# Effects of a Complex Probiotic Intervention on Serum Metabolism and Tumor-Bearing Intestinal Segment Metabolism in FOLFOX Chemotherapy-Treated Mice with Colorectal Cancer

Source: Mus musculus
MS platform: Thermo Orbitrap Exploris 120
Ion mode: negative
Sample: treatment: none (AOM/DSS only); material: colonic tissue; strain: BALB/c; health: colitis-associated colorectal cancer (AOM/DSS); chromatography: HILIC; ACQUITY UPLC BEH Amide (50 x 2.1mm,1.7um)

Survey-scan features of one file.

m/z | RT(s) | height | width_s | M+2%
248.972 | 11 | 8.9e5 | 5 | -
279.017 | 12 | 5.5e5 | 3 | -
321.209 | 13 | 1.6e6 | 2 | -
349.001 | 13 | 1.2e6 | 4 | -
117.020 | 13 | 7.3e5 | 2 | -
350.124 | 13 | 4.1e5 | 3 | -
252.072 | 14 | 1.4e6 | 3 | -
425.255 | 14 | 1.1e6 | 4 | -
473.281 | 14 | 8.4e5 | 3 | -
126.904 | 15 | 1.3e6 | 4 | -
396.144 | 15 | 4.7e5 | 4 | -
299.042 | 15 | 1.5e6 | 2 | -
236.095 | 15 | 1.2e6 | 3 | -
535.271 | 15 | 1.2e6 | 3 | -
529.302 | 15 | 9.9e5 | 5 | -
205.159 | 16 | 1.5e6 | 3 | -
537.286 | 16 | 1.2e6 | 4 | -
447.062 | 16 | 1.1e6 | 3 | -
247.027 | 16 | 8.1e5 | 5 | -
84.951 | 17 | 7.8e5 | 4 | -
427.141 | 17 | 4.5e5 | 3 | -
291.231 | 19 | 1.3e6 | 3 | -
592.536 | 19 | 1.2e6 | 4 | -
137.986 | 19 | 1.0e6 | 5 | -
693.425 | 21 | 1.4e6 | 3 | -
744.524 | 21 | 8.3e5 | 12 | -
514.209 | 21 | 1.4e6 | 3 | -
522.259 | 21 | 1.3e6 | 4 | -
283.283 | 21 | 1.3e6 | 10 | -
111.947 | 21 | 1.1e6 | 13 | -
466.243 | 21 | 1.1e6 | 3 | -
98.024 | 21 | 8.9e5 | 10 | -
623.438 | 21 | 8.7e5 | 3 | -
120.979 | 21 | 7.0e5 | 10 | -
448.245 | 22 | 1.2e6 | 3 | -
486.269 | 22 | 1.2e6 | 3 | -
276.028 | 22 | 1.2e6 | 10 | -
164.986 | 22 | 1.1e6 | 4 | -
507.440 | 22 | 9.8e5 | 3 | -
464.279 | 22 | 9.3e5 | 3 | -
524.276 | 22 | 8.1e5 | 4 | -
451.088 | 22 | 6.8e5 | 3 | -
743.520 | 22 | 1.6e6 | 13 | -
665.302 | 22 | 1.4e6 | 3 | -
249.185 | 22 | 1.4e6 | 5 | -
133.991 | 22 | 1.2e6 | 3 | -
349.203 | 22 | 1.0e6 | 5 | -
160.024 | 22 | 9.2e5 | 3 | -
667.491 | 22 | 8.6e5 | 4 | -
645.450 | 23 | 1.7e6 | 4 | -
100.004 | 23 | 1.2e6 | 5 | -
203.045 | 23 | 8.3e5 | 4 | -
371.242 | 23 | 5.0e5 | 3 | -
175.050 | 23 | 4.7e5 | 7 | -
404.203 | 24 | 1.7e6 | 3 | -
307.226 | 24 | 1.6e6 | 5 | -
401.289 | 24 | 1.2e6 | 3 | -
225.006 | 24 | 9.1e5 | 3 | -
401.232 | 24 | 7.2e5 | 6 | -
254.071 | 24 | 6.5e5 | 3 | -
855.501 | 24 | 6.0e5 | 3 | -
123.975 | 24 | 3.8e5 | 5 | -
482.201 | 24 | 1.4e6 | 3 | -
421.272 | 24 | 1.3e6 | 3 | -
790.504 | 24 | 7.6e5 | 7 | -
277.180 | 24 | 6.6e5 | 4 | -
169.123 | 24 | 6.3e5 | 3 | -
459.258 | 24 | 6.3e5 | 4 | -
398.216 | 25 | 1.2e6 | 2 | -
379.225 | 25 | 1.1e6 | 7 | -
524.248 | 25 | 8.1e5 | 3 | -
493.240 | 25 | 7.8e5 | 3 | -
241.180 | 26 | 1.6e6 | 3 | -
241.072 | 26 | 1.5e6 | 2 | -
262.050 | 26 | 1.4e6 | 2 | -
455.263 | 26 | 1.4e6 | 2 | -
487.289 | 26 | 1.3e6 | 3 | -
73.029 | 26 | 1.2e6 | 43 | -
347.024 | 26 | 1.1e6 | 2 | -
501.247 | 26 | 8.3e5 | 2 | -
453.247 | 26 | 7.4e5 | 3 | -
489.304 | 26 | 6.9e5 | 3 | -
533.273 | 26 | 6.2e5 | 4 | -
270.034 | 26 | 5.4e5 | 4 | -
345.280 | 26 | 4.9e5 | 5 | -
682.318 | 26 | 4.5e5 | 3 | -
187.133 | 26 | 4.4e5 | 3 | -
167.107 | 26 | 4.1e5 | 3 | -
309.126 | 26 | 4.1e5 | 5 | -
386.237 | 26 | 3.5e5 | 5 | -
367.245 | 26 | 3.3e5 | 7 | -
83.013 | 26 | 3.2e5 | 5 | -
111.008 | 26 | 1.2e6 | 5 | -
162.939 | 26 | 9.7e5 | 6 | -
243.195 | 26 | 9.0e5 | 3 | -
221.081 | 26 | 7.4e5 | 2 | -
303.213 | 26 | 5.9e5 | 5 | -
758.575 | 26 | 5.8e5 | 3 | -
85.029 | 26 | 5.2e5 | 6 | -
312.297 | 26 | 4.7e5 | 7 | -
165.040 | 26 | 3.6e5 | 5 | -
277.121 | 27 | 1.6e6 | 3 | -
365.266 | 27 | 1.5e6 | 9 | -
641.327 | 27 | 1.4e6 | 3 | -
353.208 | 27 | 9.4e5 | 7 | -
498.282 | 27 | 5.1e5 | 3 | -
536.238 | 27 | 4.9e5 | 3 | -
134.894 | 27 | 4.8e5 | 9 | -
599.497 | 27 | 4.6e5 | 4 | -
387.213 | 27 | 4.3e5 | 5 | -
366.224 | 27 | 3.0e5 | 5 | -
219.174 | 27 | 2.2e5 | 39 | -
121.040 | 28 | 1.5e6 | 3 | -
115.003 | 28 | 1.1e6 | 6 | -
615.312 | 28 | 9.5e5 | 3 | -
598.297 | 28 | 7.5e5 | 3 | -
401.209 | 28 | 7.0e5 | 6 | -
153.019 | 28 | 6.8e5 | 3 | -
202.050 | 28 | 6.7e5 | 2 | -
217.002 | 28 | 6.0e5 | 11 | -
240.055 | 28 | 5.6e5 | 3 | -
99.006 | 28 | 5.3e5 | 8 | -
173.118 | 28 | 4.1e5 | 5 | -
360.253 | 28 | 3.9e5 | 3 | -
898.543 | 28 | 2.7e5 | 4 | -
340.328 | 28 | 2.7e5 | 6 | -
135.045 | 28 | 2.6e5 | 7 | -
215.164 | 28 | 1.2e6 | 3 | -
265.180 | 28 | 8.7e5 | 4 | -
395.255 | 28 | 7.3e5 | 3 | -
494.248 | 28 | 7.0e5 | 3 | -
207.952 | 28 | 6.8e5 | 5 | -
510.222 | 28 | 5.0e5 | 3 | -
226.995 | 28 | 3.6e5 | 3 | -
254.014 | 29 | 1.5e6 | 5 | -
381.239 | 29 | 1.5e6 | 4 | -
313.237 | 29 | 1.1e6 | 3 | -
129.091 | 29 | 1.1e6 | 2 | -
172.957 | 29 | 5.9e5 | 6 | -
211.133 | 29 | 4.1e5 | 5 | -
209.948 | 29 | 3.9e5 | 3 | -
142.025 | 29 | 3.7e5 | 22 | -
366.269 | 29 | 3.5e5 | 7 | -
101.980 | 29 | 3.1e5 | 3 | -
174.019 | 29 | 1.7e5 | 5 | -
475.198 | 30 | 1.7e6 | 2 | -
158.060 | 30 | 1.1e6 | 11 | -
416.227 | 30 | 9.9e5 | 2 | -
83.025 | 30 | 8.7e5 | 29 | -
148.040 | 30 | 7.9e5 | 11 | -
143.991 | 30 | 5.9e5 | 9 | -
531.297 | 30 | 5.7e5 | 5 | -
97.040 | 30 | 5.5e5 | 10 | -
199.133 | 30 | 5.0e5 | 5 | -
106.040 | 30 | 4.2e5 | 6 | -
381.263 | 30 | 5.8e5 | 4 | -
563.209 | 30 | 5.3e5 | 2 | -
495.255 | 30 | 3.2e5 | 5 | -
273.980 | 30 | 2.5e5 | 4 | -
177.040 | 31 | 1.5e6 | 5 | -
625.297 | 31 | 1.4e6 | 3 | -
135.029 | 31 | 1.3e6 | 4 | -
541.226 | 31 | 1.3e6 | 3 | -
214.995 | 31 | 7.1e5 | 3 | -
226.959 | 31 | 6.1e5 | 3 | -
710.255 | 31 | 6.0e5 | 3 | -
217.970 | 31 | 5.5e5 | 4 | -
930.530 | 31 | 5.3e5 | 3 | -
933.530 | 31 | 5.1e5 | 3 | -
955.516 | 31 | 4.8e5 | 3 | -
562.934 | 31 | 4.5e5 | 3 | -
251.999 | 31 | 4.5e5 | 4 | -
979.516 | 31 | 4.4e5 | 3 | -
622.261 | 31 | 3.9e5 | 4 | -
1073.543 | 31 | 3.8e5 | 3 | -
330.996 | 31 | 3.5e5 | 3 | -
546.960 | 31 | 3.4e5 | 3 | -
440.227 | 31 | 2.9e5 | 8 | -
216.944 | 31 | 2.8e5 | 3 | -
650.292 | 31 | 2.7e5 | 3 | -
973.526 | 31 | 2.7e5 | 3 | -
122.980 | 31 | 2.7e5 | 9 | -
74.032 | 31 | 2.7e5 | 3 | -
824.981 | 32 | 1.4e6 | 3 | -
818.972 | 32 | 1.4e6 | 3 | -
90.027 | 32 | 1.4e6 | 3 | -
273.000 | 32 | 1.3e6 | 3 | -
309.986 | 32 | 1.2e6 | 3 | -
239.016 | 32 | 8.0e5 | 3 | -
802.998 | 32 | 7.6e5 | 3 | -
834.946 | 32 | 7.4e5 | 3 | -
1052.947 | 32 | 6.5e5 | 3 | -
254.990 | 32 | 6.3e5 | 3 | -
1068.922 | 32 | 6.3e5 | 3 | -
664.271 | 32 | 5.6e5 | 3 | -
262.983 | 32 | 5.6e5 | 3 | -
438.951 | 32 | 4.4e5 | 3 | -
413.162 | 32 | 4.3e5 | 3 | -
343.991 | 32 | 3.5e5 | 3 | -
422.978 | 32 | 3.5e5 | 3 | -
976.515 | 32 | 3.2e5 | 3 | -
515.194 | 32 | 3.2e5 | 3 | -
952.513 | 32 | 3.0e5 | 4 | -
638.256 | 32 | 2.9e5 | 3 | -
196.985 | 32 | 2.7e5 | 3 | -
951.541 | 32 | 2.6e5 | 3 | -
686.255 | 32 | 2.0e5 | 3 | -
997.526 | 32 | 1.9e5 | 3 | -
207.050 | 32 | 4.9e5 | 5 | -
181.011 | 32 | 4.6e5 | 3 | -
455.315 | 32 | 4.4e5 | 5 | -
198.933 | 32 | 4.0e5 | 3 | -
112.051 | 32 | 4.0e5 | 41 | -
271.006 | 32 | 4.0e5 | 3 | -
729.913 | 32 | 2.6e5 | 3 | -
516.307 | 32 | 2.4e5 | 4 | -
137.024 | 32 | 2.2e5 | 27 | -
114.055 | 32 | 1.8e5 | 36 | -
296.007 | 33 | 1.4e6 | 3 | -
201.996 | 33 | 1.3e6 | 5 | -
147.029 | 33 | 1.1e6 | 3 | -
187.133 | 33 | 1.1e6 | 3 | -
159.965 | 33 | 3.5e5 | 4 | -
482.998 | 33 | 3.2e5 | 3 | -
680.303 | 33 | 2.8e5 | 3 | -
122.981 | 33 | 2.7e5 | 6 | -
127.948 | 33 | 2.4e5 | 7 | -
137.986 | 34 | 6.1e5 | 5 | -
490.292 | 34 | 5.5e5 | 5 | -
391.211 | 34 | 5.5e5 | 4 | -
713.255 | 34 | 4.8e5 | 3 | -
669.287 | 34 | 3.9e5 | 3 | -
399.183 | 34 | 3.5e5 | 3 | -
358.240 | 34 | 1.7e5 | 3 | -
112.016 | 34 | 1.5e6 | 3 | -
848.577 | 34 | 8.8e5 | 3 | -
962.536 | 34 | 7.8e5 | 3 | -
855.584 | 34 | 3.8e5 | 3 | -
464.276 | 34 | 3.2e5 | 5 | -
185.117 | 34 | 3.2e5 | 5 | -
979.568 | 34 | 1.6e5 | 3 | -
369.227 | 34 | 1.3e5 | 4 | -
871.575 | 35 | 1.6e6 | 3 | 14
894.621 | 35 | 1.5e6 | 2 | -
194.048 | 35 | 1.3e6 | 3 | -
850.594 | 35 | 8.4e5 | 3 | -
147.011 | 35 | 7.8e5 | 13 | -
834.504 | 35 | 6.3e5 | 2 | -
442.242 | 35 | 6.1e5 | 3 | -
145.086 | 35 | 5.6e5 | 3 | -
209.031 | 35 | 5.6e5 | 3 | -
86.061 | 35 | 5.4e5 | 3 | -
477.260 | 35 | 4.7e5 | 8 | -
499.244 | 35 | 2.8e5 | 7 | -
461.265 | 35 | 2.1e5 | 6 | -
463.281 | 35 | 1.7e5 | 9 | -
479.276 | 36 | 1.7e6 | 32 | -
826.594 | 36 | 1.4e6 | 3 | -
760.525 | 36 | 1.2e6 | 3 | -
83.170 | 36 | 1.2e6 | 3 | -
896.636 | 36 | 1.0e6 | 3 | -
83.394 | 36 | 9.7e5 | 3 | -
523.244 | 36 | 9.4e5 | 7 | -
83.058 | 36 | 8.4e5 | 3 | -
938.536 | 36 | 8.2e5 | 3 | -
810.506 | 36 | 8.2e5 | 3 | -
85.837 | 36 | 7.5e5 | 3 | -
940.551 | 36 | 7.3e5 | 3 | -
937.556 | 36 | 6.7e5 | 3 | -
83.281 | 36 | 5.7e5 | 3 | -
101.024 | 36 | 5.2e5 | 33 | -
435.250 | 36 | 4.6e5 | 8 | -
83.505 | 36 | 4.5e5 | 3 | -
355.248 | 36 | 4.4e5 | 5 | -
970.560 | 36 | 3.9e5 | 3 | -
173.117 | 36 | 3.8e5 | 3 | -
854.585 | 36 | 3.7e5 | 3 | -
282.062 | 36 | 2.8e5 | 6 | -
527.275 | 36 | 2.6e5 | 7 | -
867.548 | 36 | 2.4e5 | 3 | -
525.258 | 36 | 2.0e5 | 6 | -
498.261 | 36 | 2.0e5 | 9 | -
458.266 | 36 | 1.9e5 | 11 | -
501.260 | 36 | 1.9e5 | 6 | -
151.039 | 36 | 1.8e5 | 4 | -
239.076 | 36 | 1.3e5 | 32 | -
736.525 | 36 | 1.5e6 | 3 | -
786.504 | 36 | 1.3e6 | 5 | -
843.547 | 36 | 1.1e6 | 3 | -
304.077 | 36 | 9.0e5 | 3 | -
80.391 | 36 | 8.2e5 | 3 | -
301.103 | 36 | 7.9e5 | 2 | -
912.520 | 36 | 6.0e5 | 3 | -
93.398 | 36 | 5.7e5 | 3 | -
838.558 | 36 | 4.9e5 | 3 | -
199.133 | 36 | 4.7e5 | 5 | -
734.509 | 36 | 3.7e5 | 3 | -
285.062 | 36 | 3.4e5 | 9 | -
813.535 | 36 | 3.2e5 | 4 | -
406.192 | 36 | 3.2e5 | 4 | -
872.632 | 36 | 3.2e5 | 4 | -
93.509 | 36 | 2.8e5 | 3 | -
599.498 | 36 | 2.1e5 | 13 | -
142.050 | 36 | 1.8e5 | 9 | -
227.128 | 36 | 1.6e5 | 3 | -
201.112 | 36 | 1.2e5 | 3 | -
559.301 | 37 | 1.5e6 | 3 | -
85.171 | 37 | 1.1e6 | 3 | -
720.494 | 37 | 9.5e5 | 3 | -
180.015 | 37 | 8.4e5 | 3 | -
802.597 | 37 | 6.3e5 | 4 | -
202.090 | 37 | 5.0e5 | 3 | -
847.579 | 37 | 4.8e5 | 5 | -
85.283 | 37 | 4.8e5 | 3 | -
913.557 | 37 | 4.6e5 | 3 | -
785.505 | 37 | 4.4e5 | 3 | -
914.543 | 37 | 4.2e5 | 3 | -
87.838 | 37 | 3.5e5 | 3 | -
132.048 | 37 | 3.4e5 | 3 | -
829.531 | 37 | 3.4e5 | 8 | -
694.479 | 37 | 3.3e5 | 3 | -
957.580 | 37 | 3.2e5 | 3 | -
242.056 | 37 | 2.8e5 | 10 | -
367.211 | 37 | 1.7e5 | 29 | -
80.503 | 37 | 1.6e5 | 3 | -
974.591 | 37 | 1.3e5 | 3 | -
804.610 | 38 | 1.6e6 | 3 | 8
535.302 | 38 | 5.6e5 | 4 | -
493.292 | 38 | 4.8e5 | 3 | -
84.723 | 38 | 4.4e5 | 4 | -
244.082 | 38 | 4.4e5 | 10 | -
233.117 | 38 | 4.3e5 | 4 | -
760.488 | 38 | 3.9e5 | 4 | -
255.079 | 38 | 3.5e5 | 6 | -
300.038 | 38 | 3.1e5 | 9 | -
832.602 | 38 | 2.2e5 | 5 | -
807.587 | 38 | 2.0e5 | 6 | -
947.567 | 38 | 1.7e5 | 4 | -
145.050 | 38 | 1.6e5 | 4 | -
249.060 | 38 | 1.4e5 | 3 | -
821.562 | 38 | 1.3e6 | 9 | 13
533.287 | 38 | 1.3e6 | 3 | -
166.050 | 38 | 9.9e5 | 4 | -
819.548 | 38 | 8.8e5 | 8 | -
814.558 | 38 | 7.4e5 | 5 | -
736.489 | 38 | 6.6e5 | 4 | -
90.955 | 38 | 5.3e5 | 4 | -
339.056 | 38 | 4.2e5 | 3 | -
90.731 | 38 | 4.1e5 | 4 | -
696.494 | 38 | 3.9e5 | 3 | -
82.057 | 38 | 2.7e5 | 4 | -
91.066 | 38 | 2.3e5 | 4 | -
183.102 | 38 | 2.1e5 | 7 | -
732.561 | 38 | 1.7e5 | 7 | -
162.055 | 38 | 1.4e5 | 6 | -
672.494 | 39 | 8.8e5 | 6 | -
75.008 | 39 | 6.8e5 | 13 | -
467.276 | 39 | 6.8e5 | 3 | -
804.569 | 39 | 4.7e5 | 4 | -
103.003 | 39 | 2.4e5 | 15 | -
453.261 | 39 | 2.1e5 | 13 | -
802.557 | 39 | 2.0e5 | 5 | -
686.511 | 39 | 2.0e5 | 6 | -
271.205 | 39 | 1.1e5 | 3 | -
329.232 | 40 | 1.4e6 | 5 | -
793.535 | 40 | 7.0e5 | 8 | -
392.227 | 40 | 4.8e5 | 5 | -
88.040 | 40 | 3.4e5 | 41 | -
307.094 | 40 | 3.2e5 | 3 | -
179.034 | 40 | 3.1e5 | 6 | -
88.064 | 40 | 3.0e5 | 5 | -
293.095 | 40 | 2.5e5 | 3 | -
87.840 | 40 | 2.1e5 | 3 | -
82.505 | 40 | 1.6e5 | 5 | -
182.988 | 40 | 1.3e5 | 28 | -
251.200 | 40 | 1.2e5 | 7 | -
101.060 | 40 | 1.5e6 | 3 | -
795.545 | 40 | 1.1e6 | 9 | 13
315.195 | 40 | 1.1e6 | 5 | -
383.242 | 40 | 9.0e5 | 4 | -
778.556 | 40 | 8.9e5 | 5 | -
475.198 | 40 | 5.8e5 | 4 | -
674.510 | 40 | 4.3e5 | 7 | -
387.192 | 40 | 4.3e5 | 7 | -
712.489 | 40 | 3.4e5 | 6 | -
948.577 | 40 | 2.8e5 | 9 | -
201.149 | 40 | 2.4e5 | 4 | -
209.012 | 40 | 2.4e5 | 9 | -
446.238 | 40 | 2.3e5 | 4 | -
95.025 | 40 | 2.3e5 | 34 | -
278.219 | 40 | 1.9e5 | 14 | -
161.081 | 40 | 1.9e5 | 7 | -
920.545 | 40 | 1.7e5 | 4 | -
777.582 | 40 | 1.6e5 | 3 | -
440.227 | 40 | 1.3e5 | 5 | -
157.086 | 41 | 5.2e5 | 5 | -
109.040 | 41 | 3.3e5 | 10 | -
281.227 | 41 | 1.9e5 | 11 | -
525.232 | 41 | 1.6e5 | 7 | -
199.169 | 41 | 1.3e5 | 3 | -
